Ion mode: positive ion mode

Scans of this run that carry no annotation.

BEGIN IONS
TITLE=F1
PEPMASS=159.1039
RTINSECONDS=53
81.0700 14
94.0742 6
95.0839 6
97.0666 10
99.0813 11
105.0688 7
106.9929 8
113.0538 7
114.0984 7
115.0182 9
123.0808 5
128.9502 5
140.0304 7
141.0897 100
142.9846 4
147.0574 7
END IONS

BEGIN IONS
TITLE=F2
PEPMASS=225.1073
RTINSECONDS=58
97.0659 7
107.0522 5
114.0921 16
125.0597 5
125.0931 6
126.0139 5
135.0790 6
139.0335 6
154.0502 5
167.0363 5
168.0964 7
187.0251 6
207.0619 7
207.1033 7
209.1302 5
213.0077 6
214.0779 6
225.1090 100
END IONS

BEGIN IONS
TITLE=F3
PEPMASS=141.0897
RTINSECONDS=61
85.0648 3
95.0863 11
97.0648 100
98.0717 5
99.0787 4
108.0339 3
109.0484 6
112.0733 3
113.0991 10
113.9567 4
117.0394 9
118.0466 11
122.0595 5
123.0575 5
123.0777 11
125.0968 6
126.0439 10
127.0491 9
130.0534 7
139.0669 4
141.0912 83
END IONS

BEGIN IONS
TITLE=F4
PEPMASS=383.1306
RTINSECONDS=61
123.0405 10
127.0356 7
167.0352 7
175.0357 8
179.1647 10
181.0789 28
182.0887 9
183.1317 10
186.9323 6
200.0945 7
209.1089 8
210.0799 6
211.0309 6
221.0389 8
223.0470 6
223.0936 11
224.0992 6
225.0649 7
225.1124 100
226.1144 9
227.1150 6
241.1156 6
252.9715 7
259.0530 8
265.0755 7
267.0466 10
332.2162 7
383.1310 15
END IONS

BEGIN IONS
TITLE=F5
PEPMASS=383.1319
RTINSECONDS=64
129.1028 10
151.0416 7
160.0479 8
161.0775 8
166.0820 6
181.0587 6
181.0865 9
183.0980 32
195.0448 6
220.9947 7
223.0963 20
224.0959 8
225.0412 8
225.1088 100
226.1177 13
227.0906 7
232.2815 10
242.0078 8
251.1268 6
262.1073 9
271.9763 6
273.0030 7
301.0052 8
311.0888 6
315.1010 14
327.0552 6
347.1433 5
383.1295 30
END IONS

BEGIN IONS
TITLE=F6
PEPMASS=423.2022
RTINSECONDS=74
123.0423 19
139.0400 28
139.0644 6
147.0412 4
151.0419 8
153.0562 5
166.0509 4
173.0142 4
181.0766 5
195.0186 4
201.0425 6
205.0692 5
207.0649 8
209.0780 6
221.0709 10
223.0958 100
224.0926 5
225.1110 55
226.1110 14
227.0941 6
227.1298 5
231.0243 5
243.0534 4
250.9928 6
262.0133 7
275.0356 6
282.0419 6
291.0885 39
END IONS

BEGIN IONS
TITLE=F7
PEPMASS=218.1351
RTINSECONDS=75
99.0448 14
108.9450 6
138.0651 8
155.1041 6
165.0183 9
166.0774 8
175.0723 8
183.0580 7
183.1040 100
189.0461 7
191.0561 9
191.1066 15
194.0513 9
199.0512 7
201.1107 16
206.0036 11
END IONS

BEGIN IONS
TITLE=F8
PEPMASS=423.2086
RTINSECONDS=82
123.0412 8
139.0377 6
139.0861 4
151.0368 6
165.0547 6
211.0811 4
223.0946 100
225.0704 8
225.1080 34
256.1036 4
291.0832 27
292.0826 4
322.1310 4
331.0925 3
END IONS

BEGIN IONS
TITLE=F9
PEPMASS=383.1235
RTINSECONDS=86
82.9798 12
141.0897 7
150.0921 8
180.1009 6
181.0842 10
183.0983 36
221.0799 7
222.0759 13
223.0946 100
225.1040 17
239.0604 6
249.0328 14
266.1079 10
273.0791 11
283.0748 18
293.1479 8
323.1097 6
329.0902 8
349.0816 11
352.1203 8
365.0824 14
373.1398 7
381.1826 8
END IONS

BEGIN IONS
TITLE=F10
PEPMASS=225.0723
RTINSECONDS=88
97.0664 37
113.9639 31
131.9721 27
149.0926 37
151.0372 35
153.0388 39
155.0380 29
160.9900 40
169.0435 31
175.0535 29
183.0332 100
196.0654 31
205.0494 48
207.1331 26
222.9879 39
END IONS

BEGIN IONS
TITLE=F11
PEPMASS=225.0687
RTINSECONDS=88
93.0661 100
109.0678 67
116.9852 49
127.0809 58
139.0355 85
149.9720 61
161.1330 85
204.0754 79
207.0980 49
221.0460 58
END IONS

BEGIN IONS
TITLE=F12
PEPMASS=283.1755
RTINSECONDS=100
89.0534 21
90.0631 20
103.0313 22
121.9941 12
133.0877 47
134.0823 14
135.1141 21
140.0684 13
148.0833 18
167.0682 13
176.0236 18
177.1135 28
178.1119 11
181.0637 15
195.1226 12
199.0609 11
201.0180 19
202.9964 15
208.0987 11
223.1024 15
243.0151 15
245.0294 9
272.1033 18
275.1179 9
281.0931 18
281.1355 25
281.2892 12
283.1778 100
END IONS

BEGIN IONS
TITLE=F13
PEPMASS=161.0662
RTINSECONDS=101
119.0860 6
133.0528 7
136.0568 6
137.0373 7
138.0274 8
139.0522 6
143.0686 6
143.8900 11
161.0658 100
END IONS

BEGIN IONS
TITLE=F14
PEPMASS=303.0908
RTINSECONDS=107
85.0636 5
91.0579 4
99.0422 4
107.0850 5
122.0366 12
128.1070 4
137.0603 100
143.0508 8
155.0678 4
170.0483 5
179.0054 4
179.0751 4
182.9616 5
183.0243 6
183.0586 4
185.0639 9
193.0818 5
201.0466 4
213.0887 5
220.0581 4
223.1022 4
233.0103 6
243.0737 4
244.0502 4
259.0426 4
272.0487 4
273.1133 4
283.0504 8
END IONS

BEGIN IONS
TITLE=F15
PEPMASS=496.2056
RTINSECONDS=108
127.0394 7
149.0478 7
155.0377 7
170.0561 6
170.9958 8
173.0368 8
181.0541 18
185.0810 100
186.0845 22
209.0807 13
213.1165 8
221.0828 9
241.1053 8
241.1376 21
242.0079 7
251.1035 8
260.0710 7
267.1193 6
279.0456 8
283.1585 14
299.1207 9
308.1095 12
309.1278 11
311.1533 12
347.1353 12
348.1385 12
349.0985 7
397.0679 7
END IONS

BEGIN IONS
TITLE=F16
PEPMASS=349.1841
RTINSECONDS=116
125.0613 5
139.0406 7
153.0547 34
154.0602 11
162.0423 4
170.0619 10
185.0809 100
186.0804 13
187.0850 3
211.0758 6
264.8721 4
349.1828 58
END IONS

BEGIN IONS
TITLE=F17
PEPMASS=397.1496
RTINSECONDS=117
111.1182 6
112.0742 6
133.0428 6
167.0695 14
182.0092 5
184.1076 7
195.0796 7
209.0706 8
209.0995 7
226.1224 6
234.0892 16
235.1066 14
239.0918 5
241.9903 7
243.1444 7
253.1232 6
261.0694 13
261.1476 6
268.0765 9
271.1168 6
281.0644 8
315.1451 6
320.1931 6
331.1072 9
373.1214 12
395.1008 6
395.1320 8
397.1462 100
END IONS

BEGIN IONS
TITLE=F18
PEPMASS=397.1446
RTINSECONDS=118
83.0938 6
111.0841 7
115.9669 6
137.1038 10
146.9923 5
167.0698 7
179.1226 5
181.0862 5
185.0411 7
207.1034 6
209.0757 5
215.1396 6
219.0390 5
234.0689 8
234.0875 7
235.1030 9
249.0536 8
251.1234 12
259.0719 6
284.1586 5
325.0847 7
331.1123 6
332.0939 6
343.1648 5
376.1008 6
378.2224 7
395.1806 7
397.1502 100
END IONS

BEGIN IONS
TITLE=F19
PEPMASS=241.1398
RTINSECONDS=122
99.0450 5
102.0897 7
110.0380 4
119.0851 6
132.1009 11
132.1189 8
133.0330 7
139.0749 4
141.0838 6
143.1058 5
159.1177 8
163.0523 5
165.0945 7
167.1052 8
169.0886 8
170.0282 8
171.0980 4
178.0997 4
185.0698 6
195.0792 5
205.0814 4
207.1134 7
219.0616 4
220.0816 6
221.0878 5
224.9797 5
230.0836 6
241.1385 100
END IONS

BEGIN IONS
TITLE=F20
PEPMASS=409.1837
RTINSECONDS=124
131.0488 3
137.0742 4
153.0915 3
157.0620 3
180.0770 3
184.0699 3
209.0812 3
217.9719 4
223.0859 3
225.1045 5
229.0694 3
235.0895 3
245.1386 3
249.0620 3
251.1203 3
271.1690 3
285.0429 5
300.1357 3
303.0812 3
322.1112 3
337.1805 2
365.1445 4
366.1516 2
390.1888 3
391.2035 10
407.1951 6
407.2308 3
409.1838 100
END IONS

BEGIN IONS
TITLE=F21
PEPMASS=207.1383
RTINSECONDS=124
84.9587 23
85.0315 53
95.0856 26
112.9947 35
123.0415 32
123.1134 48
125.0572 63
137.0584 20
141.0533 33
147.1183 19
148.1089 26
149.0937 21
151.0756 22
161.0910 32
185.0811 22
189.0673 29
189.1261 19
190.1426 40
195.9680 21
207.1416 100
END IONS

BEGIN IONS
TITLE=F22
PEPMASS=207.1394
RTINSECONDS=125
81.0705 13
107.0847 10
109.1036 17
121.1030 9
123.0365 13
123.0794 14
123.1169 30
125.0589 13
126.0257 22
139.0473 18
142.0923 10
147.0789 17
149.0619 20
149.0937 19
151.0759 28
151.1176 14
152.0592 23
169.0228 18
169.1243 12
171.0979 17
172.1125 11
179.0978 11
181.0854 11
185.0481 10
202.9885 14
207.1382 100
END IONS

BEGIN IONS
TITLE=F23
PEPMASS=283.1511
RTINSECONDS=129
108.0421 4
111.1164 3
119.0868 3
123.0771 4
129.0683 3
132.0414 5
134.1011 4
149.0100 4
151.0798 4
163.0471 5
171.0735 5
177.0932 4
181.1288 4
193.0846 4
201.0704 3
207.1045 5
209.1000 3
223.1393 4
225.1068 6
237.0949 4
239.1512 3
265.1426 15
265.1865 4
266.0640 4
267.1167 3
267.1573 4
281.1332 9
283.1496 100
END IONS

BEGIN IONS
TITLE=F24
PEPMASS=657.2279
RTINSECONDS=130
92.0551 4
121.0971 4
156.0123 53
157.0149 13
158.0107 6
206.0349 4
207.1448 5
208.1408 8
253.0789 4
259.1203 5
271.0319 100
272.0304 19
273.0280 14
334.1271 6
362.0939 4
378.6906 4
385.1835 6
385.2189 6
409.2024 5
410.1933 7
416.1106 4
442.2771 4
454.2631 4
523.3215 6
547.3164 5
597.0473 6
610.5573 4
655.1708 5
END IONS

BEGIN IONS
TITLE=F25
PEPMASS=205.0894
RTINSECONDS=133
85.9624 4
95.0831 4
99.0420 6
149.1013 7
154.9057 9
161.0615 7
163.0268 13
163.0691 5
169.1072 4
171.0666 7
183.0798 18
189.1127 7
205.0928 100
END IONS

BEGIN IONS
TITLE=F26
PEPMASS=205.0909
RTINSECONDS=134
118.9989 4
123.0797 13
139.0524 14
146.0313 6
148.0569 13
149.0943 10
161.0651 27
171.0777 6
183.0742 16
189.0425 5
203.0962 10
205.0914 100
END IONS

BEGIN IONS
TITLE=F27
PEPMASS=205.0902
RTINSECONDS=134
95.0480 6
107.0881 6
113.0672 5
130.9994 5
134.0194 4
139.0507 6
140.0408 4
141.0453 4
141.0856 5
145.0212 6
147.0376 4
147.1156 4
148.0542 5
148.1231 7
152.0398 5
154.0948 4
158.1593 4
161.0557 4
169.0798 5
177.1221 6
183.0764 18
187.0368 7
189.1126 5
205.0899 100
END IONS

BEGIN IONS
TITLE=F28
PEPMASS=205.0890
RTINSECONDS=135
84.9604 6
99.0809 7
123.0098 6
124.9939 6
131.0859 6
135.0778 5
139.0524 7
142.0905 5
145.0071 13
145.0642 5
147.0709 6
150.1021 9
153.0916 9
160.0825 7
161.0130 6
161.0626 17
163.1082 8
172.0941 7
175.0695 7
176.1490 7
181.0397 5
182.0548 7
183.0781 15
186.0721 14
187.0943 13
188.1252 11
193.0579 9
205.0919 100
END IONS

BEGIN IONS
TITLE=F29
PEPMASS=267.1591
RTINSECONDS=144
99.0452 2
127.0613 2
131.0812 2
135.1181 3
145.0773 2
149.0616 2
156.0704 2
172.1062 2
173.1022 2
175.1028 2
179.0286 2
191.1077 2
195.0360 2
204.0558 3
207.0963 3
208.0946 2
210.0845 2
212.1187 2
215.0585 2
223.1198 2
235.0683 2
248.1134 2
249.1401 11
251.1660 2
256.0332 2
265.1443 2
265.3065 3
267.1566 100
END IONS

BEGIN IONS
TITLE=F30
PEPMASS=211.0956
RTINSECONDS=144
84.9245 6
85.0296 5
102.9705 5
105.0422 6
110.1075 5
128.1152 4
131.0860 4
134.1033 5
135.1182 8
139.0810 7
147.1149 7
149.0568 5
149.0713 4
151.0391 4
151.1101 4
153.0548 9
153.0902 5
154.0930 9
166.0083 5
167.0688 14
177.1302 5
179.0706 6
182.1252 5
184.0317 4
192.1436 5
192.9563 9
193.1161 11
211.0946 100
END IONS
